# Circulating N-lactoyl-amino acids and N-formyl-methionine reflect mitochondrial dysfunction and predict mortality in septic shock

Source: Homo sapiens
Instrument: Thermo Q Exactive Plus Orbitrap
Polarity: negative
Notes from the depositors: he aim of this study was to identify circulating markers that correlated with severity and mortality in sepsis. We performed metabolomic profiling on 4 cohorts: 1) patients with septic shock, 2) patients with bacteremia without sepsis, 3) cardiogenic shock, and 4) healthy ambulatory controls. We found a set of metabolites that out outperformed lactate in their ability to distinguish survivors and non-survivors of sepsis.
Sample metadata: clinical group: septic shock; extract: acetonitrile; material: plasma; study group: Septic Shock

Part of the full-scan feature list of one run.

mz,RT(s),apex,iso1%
672.986,175,8.4e4,-
533.153,175,6.4e4,-
191.020,176,6.5e5,-
178.043,176,5.3e5,-
117.060,176,4.1e5,14
87.012,176,3.7e5,-
330.109,176,3.4e5,-
145.049,176,3.2e5,-
179.048,176,2.7e5,-
245.073,176,2.2e5,-
577.150,176,1.6e5,-
288.049,176,1.6e5,-
147.030,176,1.3e5,-
79.957,176,1.2e5,-
77.039,176,1.0e5,-
87.013,176,1.0e5,-
73.041,176,8.9e4,-
117.069,176,8.8e4,-
174.023,176,8.1e4,-
309.101,177,1.1e6,12
195.030,177,7.3e5,-
434.136,177,6.8e5,23
300.039,177,4.9e5,15
245.224,177,3.6e5,-
145.025,177,2.5e5,-
250.108,177,2.3e5,-
456.118,177,2.3e5,-
267.992,177,2.0e5,-
224.002,177,1.8e5,-
96.977,177,1.3e5,-
243.077,177,1.3e5,-
281.176,177,1.2e5,-
188.044,177,1.1e5,-
217.089,177,1.0e5,-
330.071,177,1.0e5,-
439.163,177,9.8e4,-
245.065,177,9.2e4,-
300.099,177,9.0e4,-
245.125,177,9.0e4,-
242.985,177,8.7e4,-
246.992,177,6.7e4,-
90.010,177,6.5e4,-
265.075,178,2.3e5,-
262.039,178,9.5e4,-
203.002,178,9.4e4,-
100.004,178,8.4e4,-
363.064,178,7.5e4,-
391.198,178,7.2e4,-
174.003,178,7.0e4,-
125.061,178,6.6e4,-
101.061,179,1.3e6,-
246.044,179,7.1e5,12
129.019,179,3.8e5,-
530.189,179,3.6e5,23
359.077,179,2.3e5,-
234.080,179,1.8e5,-
525.199,179,1.0e5,-
365.139,179,8.4e4,-
377.077,179,6.9e4,-
295.046,179,6.2e4,-
172.007,180,1.2e6,-
147.066,180,7.7e5,9
167.035,180,5.1e5,-
284.089,180,5.0e5,17
267.075,180,2.8e5,-
143.035,180,2.7e5,-
532.151,180,1.9e5,-
178.130,180,1.7e5,-
149.987,180,1.2e5,-
537.233,180,1.1e5,-
757.272,180,1.1e5,-
470.132,180,1.0e5,-
457.162,180,9.7e4,-
534.108,180,9.0e4,-
458.194,180,6.8e4,-
85.005,182,1.3e6,-
149.047,182,7.9e5,-
341.110,182,7.7e5,14
447.126,182,3.4e5,-
446.133,182,2.7e5,-
91.040,182,2.0e5,-
124.002,182,1.9e5,-
281.090,182,1.7e5,-
324.095,182,1.6e5,-
135.056,182,1.1e5,-
281.083,182,1.0e5,-
369.105,182,9.0e4,-
134.054,182,8.5e4,-
145.051,182,6.7e4,-
186.041,183,1.4e6,-
449.133,183,7.1e5,23
357.109,183,4.2e5,22
103.004,183,3.2e5,-
142.051,183,2.8e5,-
280.975,183,1.9e5,-
460.148,183,1.4e5,-
465.107,183,1.1e5,-
405.065,183,1.1e5,-
172.077,183,6.5e4,-
117.929,183,6.2e4,-
463.147,184,4.1e5,25
132.075,184,3.8e5,-
501.235,184,1.3e5,-
171.066,184,8.4e4,-
199.170,184,8.4e4,-
466.146,184,7.3e4,-
172.958,184,6.7e4,-
360.109,185,1.3e6,18
201.026,185,5.5e5,-
93.035,185,4.6e5,-
158.021,185,3.0e5,-
115.015,185,2.2e5,-
277.976,185,2.0e5,-
246.143,185,1.7e5,-
112.040,185,1.5e5,-
519.124,185,1.1e5,-
291.049,185,1.1e5,-
332.147,185,6.4e4,-
385.091,186,8.4e5,17
382.091,186,3.7e5,-
263.054,186,2.7e5,-
200.033,186,2.6e5,-
135.012,186,2.5e5,-
401.064,186,2.4e5,-
203.033,186,2.1e5,-
260.054,186,2.0e5,-
379.091,186,1.5e5,-
170.119,186,1.4e5,-
187.044,186,1.2e5,-
392.075,186,9.9e4,-
383.084,186,9.4e4,-
129.092,186,8.9e4,-
266.028,186,8.9e4,-
437.193,186,8.3e4,-
459.175,186,8.2e4,-
390.069,186,6.9e4,-
114.936,186,6.8e4,-
83.025,187,1.1e6,-
422.121,187,5.6e5,17
306.058,187,2.2e5,-
127.001,187,9.8e4,-
195.087,189,5.5e5,-
236.010,189,4.6e5,-
135.067,189,2.6e5,-
303.052,189,2.0e5,-
489.163,189,1.8e5,-
195.034,189,1.1e5,-
313.094,189,9.2e4,-
325.110,189,8.4e4,-
137.061,189,8.2e4,-
239.009,190,1.4e6,11
96.970,190,6.2e5,-
432.105,190,3.7e5,31
505.158,190,2.0e5,-
339.050,190,1.9e5,-
416.077,190,1.7e5,-
199.805,190,1.5e5,-
92.026,190,1.4e5,-
421.093,190,1.2e5,-
109.041,190,9.7e4,-
160.106,190,8.5e4,-
424.017,190,7.9e4,-
122.025,190,7.0e4,-
220.065,191,7.0e5,-
197.808,191,2.7e5,-
317.066,191,2.5e5,-
499.205,191,2.2e5,-
195.811,191,2.0e5,-
254.983,191,2.0e5,-
303.083,191,2.0e5,-
255.055,191,1.9e5,-
171.043,191,1.9e5,-
364.112,191,1.9e5,-
296.968,191,1.8e5,-
305.127,191,1.6e5,-
319.063,191,9.8e4,-
140.035,191,9.2e4,-
430.110,191,8.7e4,-
315.120,191,6.5e4,-
177.970,192,2.8e5,-
377.091,192,2.8e5,-
178.064,192,2.1e5,-
263.122,192,8.3e4,-
356.924,192,7.3e4,-
113.049,193,9.9e5,-
111.020,193,8.7e5,-
245.139,193,8.6e5,-
281.114,193,3.6e5,-
247.038,193,2.3e5,-
132.900,193,2.0e5,-
77.040,193,1.9e5,-
288.922,193,1.8e5,-
110.025,193,1.5e5,-
236.093,193,1.5e5,-
315.164,193,1.5e5,-
298.965,193,1.4e5,-
152.035,193,1.4e5,-
187.134,193,1.3e5,-
173.011,193,9.3e4,-
238.049,194,9.6e5,-
